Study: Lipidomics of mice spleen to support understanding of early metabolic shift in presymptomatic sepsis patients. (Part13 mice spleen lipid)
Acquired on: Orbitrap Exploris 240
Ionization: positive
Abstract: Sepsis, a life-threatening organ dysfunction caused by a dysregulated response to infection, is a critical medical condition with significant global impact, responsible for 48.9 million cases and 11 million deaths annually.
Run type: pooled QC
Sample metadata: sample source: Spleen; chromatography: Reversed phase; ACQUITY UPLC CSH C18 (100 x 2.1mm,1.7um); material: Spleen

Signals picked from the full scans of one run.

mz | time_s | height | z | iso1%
743.198 | 345 | 5.4e5 | - | -
807.264 | 345 | 5.4e5 | - | -
802.536 | 345 | 3.5e5 | - | -
850.178 | 345 | 3.2e5 | 1 | 70
202.078 | 345 | 2.3e6 | 1 | 11
687.121 | 345 | 8.9e5 | 1 | 68
728.231 | 345 | 8.2e5 | 1 | 65
801.162 | 346 | 1.1e6 | - | -
669.156 | 346 | 8.2e5 | 1 | 66
857.129 | 346 | 6.8e5 | 1 | 70
822.148 | 346 | 6.4e5 | 1 | 77
878.252 | 346 | 6.4e5 | 1 | 88
203.086 | 346 | 4.0e5 | - | -
356.071 | 346 | 3.6e5 | - | -
864.232 | 347 | 2.8e6 | 1 | 76
802.163 | 347 | 9.0e5 | 1 | 76
707.112 | 347 | 3.7e5 | - | -
804.553 | 348 | 5.5e5 | - | -
910.219 | 349 | 5.4e5 | - | -
877.160 | 350 | 7.8e5 | - | -
938.211 | 350 | 4.0e5 | - | -
954.244 | 351 | 2.6e6 | 1 | 88
918.145 | 351 | 9.3e5 | 1 | 84
878.160 | 351 | 7.6e5 | - | -
360.363 | 351 | 5.0e5 | - | -
911.219 | 351 | 4.9e5 | - | -
939.210 | 351 | 4.3e5 | - | -
790.575 | 351 | 3.7e5 | - | -
525.380 | 351 | 3.2e5 | - | -
689.560 | 351 | 1.7e6 | 1 | 41
933.127 | 351 | 1.5e6 | 1 | 91
917.150 | 351 | 9.7e5 | - | -
788.269 | 351 | 8.5e5 | - | -
789.270 | 351 | 7.6e5 | - | -
790.269 | 351 | 6.2e5 | 1 | 36
880.159 | 351 | 3.7e5 | - | -
850.252 | 351 | 3.6e5 | - | -
914.544 | 351 | 3.6e5 | 1 | 68
851.253 | 352 | 3.6e5 | 1 | 78
787.065 | 352 | 3.5e5 | 1 | 48
